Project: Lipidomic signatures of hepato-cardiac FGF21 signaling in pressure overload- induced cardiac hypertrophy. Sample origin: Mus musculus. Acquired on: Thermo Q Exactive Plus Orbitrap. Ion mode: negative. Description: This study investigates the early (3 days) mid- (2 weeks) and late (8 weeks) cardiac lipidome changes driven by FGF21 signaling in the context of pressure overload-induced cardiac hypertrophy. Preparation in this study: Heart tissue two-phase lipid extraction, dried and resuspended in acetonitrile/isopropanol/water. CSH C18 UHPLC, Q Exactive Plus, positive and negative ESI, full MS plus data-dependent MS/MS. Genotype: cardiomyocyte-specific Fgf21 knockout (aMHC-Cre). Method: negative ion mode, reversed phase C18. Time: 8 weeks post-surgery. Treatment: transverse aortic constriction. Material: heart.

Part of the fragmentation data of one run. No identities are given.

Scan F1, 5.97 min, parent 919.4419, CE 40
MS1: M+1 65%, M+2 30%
strong (>30%): 78.9575 563.2069
medium (5-30%): 82.9952 112.9842 119.9840 149.0506 214.9411 252.9557 455.9948 460.2860 461.2084 461.2871 582.4541 693.3926 776.4150 827.4249

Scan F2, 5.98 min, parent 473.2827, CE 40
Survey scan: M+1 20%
strong (>30%): 473.2819
medium (5-30%): 205.1596 457.2509
weak (<5%): 83.9810 89.8615 105.8704 216.0357 303.2194

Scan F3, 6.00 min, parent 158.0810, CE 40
strong (>30%): 115.9194
medium (5-30%): 58.0283 114.0911 116.0704 140.0705 141.8891 158.0813
weak (<5%): 68.0490 98.0597 99.9244 100.9322 112.0755 116.9271 132.9218 142.8897

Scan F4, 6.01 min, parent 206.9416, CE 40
strong (>30%): 164.8946
medium (5-30%): 92.9940 116.9943 118.9917 162.9819 166.9917 174.8599 186.9991 206.9423
weak (<5%): 68.9942 75.0016 102.9993 104.9614 112.9997 122.0594 138.9982 140.9955 142.9909 143.0104 143.0493 148.8995

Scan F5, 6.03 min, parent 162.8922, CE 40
strong (>30%): 162.8926
medium (5-30%): 92.9943 145.8896
weak (<5%): 68.9942 114.9991 118.9913 135.0446 142.9915 143.0098

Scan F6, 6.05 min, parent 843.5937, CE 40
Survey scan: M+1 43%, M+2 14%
strong (>30%): 115.9194
medium (5-30%): 158.9747
weak (<5%): 178.0297 349.9108 531.4493 566.7349 603.8008

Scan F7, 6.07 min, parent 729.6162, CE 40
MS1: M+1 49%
strong (>30%): 151.1538 186.0543 204.0905 493.3555 570.3201 589.3022 709.2079

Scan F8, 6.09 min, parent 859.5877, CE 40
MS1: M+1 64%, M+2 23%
strong (>30%): 115.9194
medium (5-30%): 158.9745
weak (<5%): 70.0785 99.9242 100.9322 116.9270 829.1976

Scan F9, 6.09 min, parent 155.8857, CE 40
strong (>30%): 155.8860
medium (5-30%): 84.0439 139.8913
weak (<5%): 50.0709 58.0282 76.0695 85.0281

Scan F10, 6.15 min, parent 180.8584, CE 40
strong (>30%): 180.8583
medium (5-30%): 163.8865
weak (<5%): 68.9942 79.9560 92.9924 104.9946 132.9897 136.9825 140.9945 148.0613 158.9913 160.9850 161.0008 164.8943 170.8071

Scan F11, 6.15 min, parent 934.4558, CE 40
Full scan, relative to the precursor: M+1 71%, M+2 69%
strong (>30%): 78.9575 196.8943
medium (5-30%): 98.1190 99.9242 115.9194 129.0655 141.9593 152.9945 179.8913 180.8994 283.2648 419.2561 463.1527 505.1198 541.3119 691.0055 788.5272 830.4135 905.1272

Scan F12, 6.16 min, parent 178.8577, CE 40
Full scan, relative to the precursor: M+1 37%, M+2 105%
strong (>30%): 178.8577
medium (5-30%): 161.8848 162.8926
weak (<5%): 90.9969 92.9943 116.9198 130.9914 134.9866 138.9985 158.9875 159.0051

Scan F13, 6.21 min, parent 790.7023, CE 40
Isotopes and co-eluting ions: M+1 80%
strong (>30%): 78.9575 152.9949 255.2336 327.2336 703.6713
medium (5-30%): 61.9868 105.9907 154.0002 155.9114 255.7640 279.2383 281.2493 283.2439 417.2424 421.4145 790.6993

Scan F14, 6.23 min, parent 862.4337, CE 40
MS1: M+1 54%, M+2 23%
strong (>30%): 78.9575 99.9240 179.8915 196.8943 255.2323
medium (5-30%): 114.9481 115.9194 130.9531 141.9587 152.9943 178.8847 180.9000 206.1079 350.2390 378.4550 515.3052 518.1979 696.2571 802.3790 802.5707 844.4256 862.4323

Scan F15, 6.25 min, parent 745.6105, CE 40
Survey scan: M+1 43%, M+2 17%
strong (>30%): 78.9578 147.1953 360.2523 440.4995 699.5952

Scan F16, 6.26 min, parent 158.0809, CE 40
strong (>30%): 115.9194
medium (5-30%): 58.0283 114.0909 116.0703 116.9270 140.0706 158.0814
weak (<5%): 98.0597 99.9244 100.9323 112.0753 113.9252 141.8890 142.8898

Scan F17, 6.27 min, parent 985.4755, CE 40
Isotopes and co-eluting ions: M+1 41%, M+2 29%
strong (>30%): 78.9575 99.9244 115.9195 116.9272 179.8916 180.8992 196.8941 985.4758
medium (5-30%): 79.0927 82.9539 99.0076 116.0913 226.1591 283.2635 537.2055 602.1832 665.2407 710.0669 916.2109 949.4379 967.4622

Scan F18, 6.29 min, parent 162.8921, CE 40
strong (>30%): 162.8925
medium (5-30%): 92.9943 145.8896
weak (<5%): 66.9973 68.9233 91.0175 92.0712 99.9115 107.8516 114.9987 116.9196 118.9910 119.0491 142.9917

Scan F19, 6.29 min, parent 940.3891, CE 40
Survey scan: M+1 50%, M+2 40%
strong (>30%): 78.9575 115.9194 242.8597 908.3997
medium (5-30%): 100.9983 121.9999 158.9745 162.8925 187.9249 218.9207 241.8611 255.2325 580.1577 868.9540

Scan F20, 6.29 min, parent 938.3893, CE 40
strong (>30%): 78.9575 160.8910 240.8596 906.3995
medium (5-30%): 129.9190 159.8934 239.8610 255.2310 265.8912 416.3710 485.0711 578.1594 579.3208

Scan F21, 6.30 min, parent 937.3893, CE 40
strong (>30%): 78.9574 159.8926 239.8608 905.4014
medium (5-30%): 96.0073 238.8613 255.2354 366.3468 398.1205 418.1011 577.1586

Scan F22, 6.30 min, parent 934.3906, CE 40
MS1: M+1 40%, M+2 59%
strong (>30%): 78.9576 156.8940 236.8618 902.4039
medium (5-30%): 102.8861 165.8946 196.8947 259.8315 395.1264 470.5762 544.6733 574.1593

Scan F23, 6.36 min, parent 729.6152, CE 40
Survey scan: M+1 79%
strong (>30%): 71.1010 154.9798 163.8522 180.0315 321.7033 458.2462

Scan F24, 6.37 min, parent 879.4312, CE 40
strong (>30%): 78.9575 179.8916 196.8947 519.2050
medium (5-30%): 116.9273 171.1021 518.1946 685.0646 819.5659

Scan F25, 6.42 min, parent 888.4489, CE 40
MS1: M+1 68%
strong (>30%): 78.9575 196.8944
medium (5-30%): 96.9678 99.9245 115.9197 141.9593 152.9948 157.8568 179.8917 180.8989 281.2494 283.2657 486.7202 544.2164 725.4045 828.4028 870.4379 888.4370

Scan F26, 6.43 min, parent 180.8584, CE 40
strong (>30%): 180.8584
medium (5-30%): 163.8868
weak (<5%): 68.9942 79.9558 92.9928 104.9945 113.1517 132.9895 136.9823 140.9946 160.9844 161.0014 164.8950

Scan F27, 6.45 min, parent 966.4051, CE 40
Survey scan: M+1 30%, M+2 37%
strong (>30%): 78.9575 115.9194 162.8928 242.8599 934.4150
medium (5-30%): 109.0506 118.0339 126.0377 158.9745 161.8942 231.7672 241.8612 290.8607 606.1747

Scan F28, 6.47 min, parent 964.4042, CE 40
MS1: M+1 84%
strong (>30%): 78.9575 160.8921 240.8595 932.4175
medium (5-30%): 112.0036 115.9193 130.0165 152.9950 159.8928 168.8937 239.8611 243.8081 281.2485 415.7695 604.1766 660.4540
weak (<5%): 96.9676 265.8900 451.8571

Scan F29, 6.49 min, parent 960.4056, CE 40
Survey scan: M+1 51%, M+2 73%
strong (>30%): 78.9575 156.8938 236.8619 928.4198
medium (5-30%): 77.0762 152.9950 186.8178 211.9467 212.9214 244.0130 261.8926 281.2509 359.7396 421.1461 600.1754 942.6776

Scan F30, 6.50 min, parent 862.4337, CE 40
strong (>30%): 78.9575 241.0123 279.2330 283.2642
medium (5-30%): 96.9683 152.9951 223.0010 242.0167 255.2340 280.2364 284.2675 419.2589 582.3116
weak (<5%): 69.0647 99.9243 115.9194 179.8914 180.8996 196.8955 420.2646 581.3164 802.3854

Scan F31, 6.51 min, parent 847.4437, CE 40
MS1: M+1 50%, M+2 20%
strong (>30%): 78.9575 847.4446
medium (5-30%): 99.9243 115.9194 116.9271 152.9951 179.8915 180.8995 196.8944 236.9263 255.2332 281.2480 756.4048 829.4378
weak (<5%): 172.9545 178.8832 235.9190 252.9224 461.1422 577.9784 799.4185 811.4274

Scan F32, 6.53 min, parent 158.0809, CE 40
strong (>30%): 115.9194
medium (5-30%): 58.0283 114.0911 116.0703 158.0814
weak (<5%): 69.9869 98.0596 99.9242 100.9322 113.9249 116.9273 140.0706 141.8892

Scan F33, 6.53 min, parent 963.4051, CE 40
strong (>30%): 78.9575 159.8929 239.8605 931.4172
medium (5-30%): 137.0977 152.9952 158.8916 187.1788 202.9384 238.8607 264.8928 603.1769 655.2443 696.4882 764.2289

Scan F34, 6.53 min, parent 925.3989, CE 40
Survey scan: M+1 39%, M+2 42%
strong (>30%): 78.9575 242.8604 875.4009
medium (5-30%): 100.9188 101.1244 160.9581 162.8924 182.8035 218.9197 241.8604 255.2327 281.2477 527.7438 601.1187 747.3901

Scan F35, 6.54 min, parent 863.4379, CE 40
strong (>30%): 78.9575
medium (5-30%): 96.9681 115.9192 152.9944 179.8915 196.8948 241.0121 242.0176 279.2332 280.2369 281.2439 283.2644 284.2682 285.2708 813.4420
weak (<5%): 180.9010 223.0016 243.0172 420.2620 582.3219 689.3398 783.7539

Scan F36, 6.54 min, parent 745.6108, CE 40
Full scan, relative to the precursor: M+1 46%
strong (>30%): 76.9088 78.9575 194.9515 255.2339 280.2363 346.7789 415.8145 537.5184

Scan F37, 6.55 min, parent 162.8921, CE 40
strong (>30%): 162.8926
medium (5-30%): 92.9944 145.8895
weak (<5%): 62.9118 91.0179 116.9194 118.9915 119.0486 126.8465 142.9922 145.8798

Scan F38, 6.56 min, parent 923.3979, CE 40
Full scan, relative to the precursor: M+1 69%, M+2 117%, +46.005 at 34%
strong (>30%): 78.9574 240.8591 873.4022
medium (5-30%): 119.0895 152.9939 159.8935 160.8921 193.2281 194.8379 216.9176 239.8617 255.2352 412.7215 419.2058 457.6942 737.6548 821.6813

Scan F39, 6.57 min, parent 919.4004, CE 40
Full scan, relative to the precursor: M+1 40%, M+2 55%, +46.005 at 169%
strong (>30%): 78.9576 236.8602 869.3998
medium (5-30%): 97.8528 99.9249 156.8936 212.9199 285.3300 334.0119 395.1302 413.1930

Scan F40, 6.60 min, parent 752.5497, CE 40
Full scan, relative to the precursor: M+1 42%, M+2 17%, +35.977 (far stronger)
strong (>30%): 255.2333 281.2484 752.5524
medium (5-30%): 78.9575 158.0266
weak (<5%): 69.9421 89.8734 128.8620 152.9948 176.0375 232.0643 282.2499 288.9496 391.2284 437.8592 742.2766

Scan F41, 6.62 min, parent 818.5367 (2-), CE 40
strong (>30%): 327.2346 818.5386
medium (5-30%): 283.2646 329.2453 331.0420 367.6316 611.4835 951.4142
weak (<5%): 131.1468

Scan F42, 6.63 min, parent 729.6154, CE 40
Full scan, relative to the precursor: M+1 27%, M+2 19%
strong (>30%): 105.1416 161.0356 299.7089 454.0718 603.3456 634.0777

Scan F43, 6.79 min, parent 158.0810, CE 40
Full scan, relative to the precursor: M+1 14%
strong (>30%): 115.9194
medium (5-30%): 58.0283 114.0911 116.0704 140.0708 158.0813
weak (<5%): 98.0597 99.9243 100.9322 112.0752 116.9271 132.9219 141.8890 142.8900

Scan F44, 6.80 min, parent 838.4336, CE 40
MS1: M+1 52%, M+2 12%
strong (>30%): 78.9575 196.8948 255.2339 838.4302
medium (5-30%): 69.0963 99.9244 115.9195 116.9272 137.1303 141.9590 152.9949 179.8917 204.8608 279.7531 283.2655 518.1984 637.4697 658.0407 751.5219 778.3893 820.4224

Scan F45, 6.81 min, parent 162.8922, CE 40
strong (>30%): 162.8926
medium (5-30%): 92.9943 142.9919 145.8897
weak (<5%): 61.0700 68.9941 91.0176 94.9925 118.9231 118.9912 119.0487

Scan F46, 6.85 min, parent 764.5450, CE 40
strong (>30%): 255.2333 329.2492
medium (5-30%): 78.9576 140.0108 241.2179 281.2484 303.2332 452.2773 704.5269
weak (<5%): 59.0123 61.9869 121.9997 168.0419 178.2299 196.0376 223.0839 241.2411 285.2599 434.2692 478.2931 508.2794 712.9868

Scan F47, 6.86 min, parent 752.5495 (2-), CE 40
strong (>30%): 255.2332 281.2484 752.5509
medium (5-30%): 140.2067 158.0254 244.1962 574.1907 691.6470 756.5750 790.4770 1064.3243
weak (<5%): 134.1268

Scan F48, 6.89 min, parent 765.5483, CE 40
strong (>30%): 78.9576 255.2333 256.2370 303.2329 304.2364 329.2493 330.2526
medium (5-30%): 59.0122 140.0105 196.0378 241.2180 242.2208 281.2488 282.2517 452.2799 453.2831 705.5262
weak (<5%): 121.9997 197.0421 285.2592 286.2611 478.2950

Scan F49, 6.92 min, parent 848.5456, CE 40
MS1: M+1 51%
strong (>30%): 283.2675 327.2333 848.5490
medium (5-30%): 59.0123 78.9576 122.9835 152.9951 229.1956 283.2383 538.3167
weak (<5%): 196.9841 308.9567 525.7909

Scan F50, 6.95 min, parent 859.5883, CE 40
strong (>30%): 115.9194
medium (5-30%): 158.9745
weak (<5%): 99.9242 100.9322 105.9740 116.9268 348.1866 528.7742

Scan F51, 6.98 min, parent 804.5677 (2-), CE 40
strong (>30%): 279.2325 280.2365 744.5471
medium (5-30%): 255.2328 256.2372 257.2384 281.2403 327.2343 743.5446
weak (<5%): 158.9737 189.0778 395.7372 411.7661 838.8586 1074.3982 1108.8387 1121.8083

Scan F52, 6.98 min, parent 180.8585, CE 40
strong (>30%): 180.8584
medium (5-30%): 92.9925 136.9826 163.8868 164.8946
weak (<5%): 68.9942 79.9559 94.9924 132.9897 140.9951 160.9855 161.0012

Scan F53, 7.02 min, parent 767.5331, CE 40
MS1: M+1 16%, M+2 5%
strong (>30%): 78.9574 281.2501 282.2528 283.2544 303.2333 304.2372 305.2397 767.5272
medium (5-30%): 120.8648 166.8275 243.9400 271.2706 306.2455 314.8466 398.3981 408.9693

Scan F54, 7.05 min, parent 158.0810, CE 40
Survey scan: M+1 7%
strong (>30%): 115.9194
medium (5-30%): 58.0283 114.0911 116.0704 140.0704 158.0814
weak (<5%): 98.0596 99.9245 100.9322 112.0753 113.9246 116.9273 132.9225 141.8887 142.8899

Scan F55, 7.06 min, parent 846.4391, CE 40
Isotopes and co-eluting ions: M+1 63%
strong (>30%): 78.9575 179.8911 196.8945
medium (5-30%): 61.9867 99.9244 114.9479 115.9193 122.9188 141.9593 178.0026 178.8835 180.8990 219.9234 239.2385 285.7945 291.8032 375.2323 445.1628 502.2040 786.3881 828.4256 846.4327

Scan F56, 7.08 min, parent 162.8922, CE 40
strong (>30%): 162.8926
medium (5-30%): 92.9943 145.8895
weak (<5%): 68.9941 88.0789 94.9925 101.1074 114.9983 116.9197 118.9912 119.0496 135.0430 142.9919

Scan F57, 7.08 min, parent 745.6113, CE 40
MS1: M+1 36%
strong (>30%): 78.9576 283.2411 327.2337 699.5970
medium (5-30%): 87.9818 564.2046

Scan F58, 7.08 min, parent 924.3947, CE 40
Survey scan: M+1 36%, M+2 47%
strong (>30%): 78.9575 162.8919 242.8600 892.4056
medium (5-30%): 90.9013 115.9192 121.9995 145.8895 146.8980 158.9750 177.8802 216.2269 225.8572 239.2377 267.8937 358.3709 564.1620 860.6654

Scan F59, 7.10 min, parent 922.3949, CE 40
strong (>30%): 78.9575 240.8595 890.4052
medium (5-30%): 144.8966 159.8933 160.8918 239.8615 255.8473 457.1651 562.1628
weak (<5%): 121.9997 143.8886 185.9245 223.8565 260.7559 274.7093 299.9148 392.7616 516.2033 536.7200

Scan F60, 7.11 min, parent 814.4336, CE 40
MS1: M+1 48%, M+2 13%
strong (>30%): 78.9575 99.9242 196.8947 255.2331 327.2352 754.3864 814.4340
medium (5-30%): 115.9195 141.9585 152.9943 179.8913 184.0086 229.9877 260.9163 279.2329 439.0440 746.5139 761.6786 796.4343
